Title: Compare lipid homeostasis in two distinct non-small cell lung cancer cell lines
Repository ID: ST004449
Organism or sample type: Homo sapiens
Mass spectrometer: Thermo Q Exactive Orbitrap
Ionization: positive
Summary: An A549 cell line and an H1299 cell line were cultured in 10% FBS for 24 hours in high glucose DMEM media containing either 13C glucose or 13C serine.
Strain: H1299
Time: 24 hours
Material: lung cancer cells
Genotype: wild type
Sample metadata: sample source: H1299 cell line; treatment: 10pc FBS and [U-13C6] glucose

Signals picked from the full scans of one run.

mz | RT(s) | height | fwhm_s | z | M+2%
760.511 | 709 | 1.3e6 | 14 | - | -
634.479 | 710 | 7.7e5 | 7 | 1 | 56
640.500 | 710 | 4.6e5 | 7 | - | -
641.503 | 710 | 4.2e5 | 7 | - | -
912.560 | 710 | 3.2e5 | 2 | 1 | 38
697.524 | 710 | 1.7e6 | 5 | 1 | 14
850.545 | 710 | 1.6e6 | 5 | 1 | 16
566.512 | 710 | 6.0e5 | 6 | 1 | -
638.493 | 710 | 5.1e5 | 6 | - | -
691.596 | 711 | 1.5e6 | 6 | 1 | 89
695.609 | 711 | 1.3e6 | 5 | 1 | 75
652.528 | 711 | 1.1e6 | 6 | 1 | 37
699.622 | 711 | 5.8e5 | 6 | 1 | 37
639.496 | 711 | 5.1e5 | 7 | - | -
637.490 | 711 | 4.5e5 | 7 | - | -
705.551 | 711 | 3.7e5 | 7 | 1 | 103
828.563 | 711 | 2.3e6 | 5 | 1 | 13
845.590 | 711 | 1.1e6 | 5 | 1 | 16
929.584 | 711 | 4.7e5 | 6 | 1 | 37
784.511 | 711 | 4.7e5 | 9 | 1 | -
567.527 | 711 | 4.4e5 | 6 | - | -
643.509 | 712 | 3.4e5 | 7 | - | -
614.381 | 712 | 1.3e6 | 6 | 2 | -
912.607 | 712 | 5.8e5 | 6 | - | -
862.624 | 712 | 5.0e5 | 10 | 1 | 20
627.425 | 712 | 4.0e5 | 6 | 1 | -
902.575 | 713 | 2.6e6 | 6 | 1 | 28
636.555 | 713 | 1.5e6 | 5 | - | -
913.611 | 713 | 6.0e5 | 6 | 1 | -
1227.756 | 713 | 4.2e5 | 5 | 1 | 36
623.412 | 713 | 3.8e5 | 7 | - | -
920.572 | 713 | 3.6e5 | 6 | 1 | 97
638.561 | 713 | 1.9e6 | 5 | 1 | -
640.568 | 713 | 1.8e6 | 6 | 1 | 69
637.558 | 713 | 1.2e6 | 6 | - | -
635.551 | 713 | 9.3e5 | 5 | - | -
634.548 | 713 | 8.9e5 | 6 | - | -
917.624 | 713 | 7.9e5 | 5 | 1 | 62
894.578 | 713 | 7.5e5 | 6 | 1 | 99
915.618 | 713 | 7.0e5 | 6 | 1 | -
633.545 | 713 | 6.8e5 | 5 | - | -
605.376 | 713 | 6.7e5 | 6 | 2 | -
644.581 | 713 | 5.7e5 | 5 | 1 | 24
902.604 | 713 | 4.8e5 | 5 | 1 | 61
844.613 | 713 | 4.2e5 | 6 | 1 | -
606.535 | 713 | 3.9e5 | 6 | - | -
916.559 | 713 | 3.8e5 | 6 | 1 | 85
910.540 | 714 | 3.3e6 | 6 | 1 | 26
604.528 | 714 | 1.3e6 | 13 | 1 | -
898.591 | 714 | 8.4e5 | 6 | 1 | 97
911.604 | 714 | 6.3e5 | 5 | - | -
864.558 | 714 | 3.5e5 | 12 | - | -
907.530 | 714 | 1.3e6 | 7 | 1 | 35
834.527 | 715 | 9.3e5 | 9 | 1 | 29
815.776 | 715 | 5.5e5 | 62 | - | -
748.511 | 715 | 5.8e5 | 9 | - | -
672.540 | 715 | 4.4e5 | 6 | 1 | -
837.537 | 716 | 6.7e5 | 7 | - | -
678.561 | 716 | 6.9e5 | 5 | 1 | -
688.594 | 716 | 3.9e5 | 4 | - | -
683.523 | 717 | 1.8e6 | 6 | - | -
710.520 | 717 | 3.4e5 | 5 | - | -
660.549 | 717 | 3.7e5 | 6 | 1 | -
685.530 | 718 | 3.1e6 | 6 | - | -
681.516 | 718 | 3.1e6 | 5 | - | -
703.589 | 718 | 2.2e6 | 6 | 1 | 41
775.525 | 718 | 1.0e6 | 8 | 1 | -
700.488 | 718 | 3.7e5 | 5 | 1 | -
682.520 | 718 | 2.4e6 | 6 | - | -
837.641 | 718 | 1.4e6 | 5 | 1 | 21
774.572 | 718 | 1.3e6 | 6 | 1 | -
810.527 | 718 | 9.4e5 | 17 | 1 | -
780.538 | 718 | 9.1e5 | 6 | 1 | 17
854.646 | 718 | 6.4e5 | 6 | - | -
752.522 | 718 | 4.9e5 | 6 | - | -
594.535 | 718 | 4.4e5 | 6 | 1 | 21
793.581 | 718 | 4.3e5 | 6 | 1 | 69
783.548 | 718 | 4.2e5 | 5 | 1 | -
792.577 | 718 | 4.0e5 | 9 | - | -
852.558 | 718 | 3.3e5 | 5 | 1 | 36
763.558 | 718 | 3.2e5 | 8 | - | -
592.528 | 719 | 1.3e6 | 6 | 1 | -
513.536 | 719 | 6.2e5 | 5 | 1 | -
765.565 | 719 | 3.4e5 | 7 | - | -
760.548 | 719 | 3.2e5 | 8 | - | -
614.562 | 719 | 3.2e5 | 6 | 1 | -
813.537 | 720 | 6.6e5 | 9 | 1 | -
790.572 | 720 | 3.4e5 | 5 | - | -
757.574 | 720 | 2.7e6 | 5 | 1 | 11
762.530 | 720 | 2.6e6 | 5 | 1 | 9
740.547 | 720 | 2.0e6 | 5 | 1 | 12
567.528 | 720 | 6.7e5 | 6 | - | -
613.271 | 720 | 5.6e5 | 5 | 1 | -
601.518 | 721 | 8.1e5 | 6 | 1 | 20
612.555 | 721 | 3.2e5 | 7 | - | -
575.583 | 721 | 6.7e5 | 5 | - | -
654.544 | 721 | 6.4e5 | 7 | 1 | 56
564.546 | 722 | 1.3e6 | 5 | 1 | -
554.513 | 722 | 1.2e6 | 5 | 1 | 25
566.553 | 722 | 1.2e6 | 5 | 1 | -
562.540 | 722 | 1.0e6 | 5 | 1 | -
574.580 | 722 | 9.2e5 | 5 | - | -
576.586 | 722 | 8.0e5 | 6 | - | -
572.573 | 722 | 7.5e5 | 5 | - | -
570.566 | 722 | 7.4e5 | 6 | - | -
578.593 | 722 | 6.4e5 | 5 | 1 | -
560.533 | 722 | 6.3e5 | 5 | - | -
573.576 | 722 | 6.2e5 | 5 | - | -
551.503 | 722 | 6.1e5 | 6 | 1 | 20
561.536 | 722 | 5.5e5 | 5 | - | -
571.569 | 722 | 5.2e5 | 5 | - | -
577.590 | 722 | 4.9e5 | 5 | - | -
1087.685 | 722 | 1.2e6 | 6 | 1 | -
580.600 | 722 | 4.3e5 | 4 | 1 | -
914.574 | 723 | 3.4e5 | 6 | 1 | -
1065.702 | 723 | 1.2e6 | 7 | 1 | 22
563.503 | 723 | 4.0e5 | 6 | 1 | -
715.604 | 724 | 3.1e6 | 5 | 1 | 26
723.540 | 724 | 2.3e6 | 5 | 1 | 12
789.537 | 724 | 5.5e5 | 14 | - | -
733.575 | 724 | 4.0e5 | 4 | 1 | 77
705.572 | 725 | 1.7e6 | 6 | 1 | -
709.609 | 725 | 1.6e6 | 6 | - | -
613.518 | 725 | 1.0e6 | 5 | 1 | 22
774.527 | 725 | 4.9e5 | 14 | - | -
844.613 | 725 | 3.4e5 | 8 | 1 | -
731.566 | 725 | 3.2e5 | 5 | 1 | -
1055.715 | 725 | 1.8e6 | 5 | 1 | 23
616.528 | 725 | 1.2e6 | 5 | 1 | 27
786.527 | 725 | 9.6e5 | 14 | 1 | 27
1032.727 | 725 | 8.3e5 | 5 | - | -
876.558 | 725 | 4.4e5 | 5 | 1 | -
1015.722 | 726 | 7.7e5 | 5 | 1 | -
893.584 | 726 | 3.9e5 | 7 | 1 | -
529.564 | 726 | 3.6e5 | 6 | 1 | -
873.548 | 726 | 3.2e5 | 5 | 1 | -
1046.750 | 727 | 8.3e5 | 5 | - | -
1064.719 | 727 | 8.2e5 | 6 | - | -
1058.699 | 727 | 6.8e5 | 5 | 1 | -
538.519 | 727 | 3.9e5 | 5 | 1 | -
1046.659 | 727 | 2.0e6 | 6 | 1 | 19
1050.764 | 727 | 1.3e6 | 6 | 1 | 92
1048.757 | 727 | 1.0e6 | 6 | 1 | -
520.508 | 727 | 9.7e5 | 6 | 1 | -
1054.778 | 727 | 9.2e5 | 6 | 1 | 65
800.588 | 727 | 8.1e5 | 7 | - | -
1041.734 | 727 | 7.3e5 | 6 | - | -
1018.706 | 727 | 3.8e5 | 6 | 1 | -
1036.717 | 728 | 2.6e6 | 6 | 1 | 19
1006.666 | 728 | 1.3e6 | 6 | 1 | 19
1030.697 | 728 | 1.0e6 | 5 | 1 | 13
890.574 | 728 | 9.2e5 | 7 | 1 | 34
1058.791 | 728 | 3.4e5 | 6 | 1 | 72
731.532 | 728 | 3.2e5 | 18 | - | -
1047.754 | 728 | 5.2e5 | 6 | - | -
866.645 | 729 | 4.4e5 | 6 | 1 | -
879.658 | 729 | 4.2e5 | 7 | - | -
881.665 | 729 | 3.8e5 | 6 | 1 | -
878.594 | 729 | 3.8e5 | 7 | - | -
874.641 | 729 | 3.2e5 | 8 | - | -
608.622 | 729 | 9.9e5 | 7 | 1 | -
698.556 | 729 | 8.2e5 | 5 | 1 | -
686.566 | 729 | 6.9e5 | 6 | 1 | 16
801.591 | 729 | 3.9e5 | 6 | - | -
680.545 | 729 | 3.8e5 | 7 | 1 | -
850.591 | 730 | 2.9e6 | 6 | 1 | 95
604.609 | 730 | 2.8e6 | 7 | 1 | -
599.592 | 730 | 2.5e6 | 7 | - | -
606.615 | 730 | 2.0e6 | 7 | 1 | -
865.611 | 730 | 1.1e6 | 6 | 1 | -
806.553 | 730 | 8.2e5 | 13 | - | -
809.563 | 730 | 5.5e5 | 9 | 1 | -
551.503 | 730 | 3.9e5 | 5 | - | -
598.589 | 731 | 3.3e6 | 7 | - | -
585.545 | 731 | 3.3e6 | 7 | - | -
584.542 | 731 | 2.9e6 | 7 | - | -
601.599 | 731 | 2.6e6 | 7 | - | -
603.605 | 731 | 2.3e6 | 7 | - | -
848.585 | 731 | 2.2e6 | 6 | 1 | -
854.605 | 731 | 2.0e6 | 6 | 1 | 66
867.618 | 731 | 1.6e6 | 6 | 1 | 82
857.585 | 731 | 1.6e6 | 7 | 1 | 49
733.618 | 731 | 1.3e6 | 6 | 1 | 26
846.578 | 731 | 1.3e6 | 6 | - | -
871.631 | 731 | 1.1e6 | 6 | 1 | 66
858.618 | 731 | 9.4e5 | 7 | 1 | 92
870.567 | 731 | 7.4e5 | 7 | - | -
864.638 | 731 | 7.3e5 | 6 | 1 | -
863.605 | 731 | 6.7e5 | 6 | - | -
854.575 | 731 | 6.2e5 | 7 | 1 | 37
863.634 | 731 | 5.6e5 | 7 | - | -
788.570 | 731 | 4.6e5 | 6 | - | -
767.581 | 731 | 4.5e5 | 6 | 1 | 60
737.539 | 731 | 4.3e5 | 6 | - | -
738.543 | 731 | 4.3e5 | 6 | - | -
687.592 | 731 | 3.5e5 | 5 | 1 | -
736.536 | 731 | 3.5e5 | 9 | - | -
610.629 | 731 | 3.4e5 | 6 | - | -
862.601 | 731 | 3.3e5 | 6 | - | -
677.558 | 731 | 2.4e6 | 6 | 1 | 14
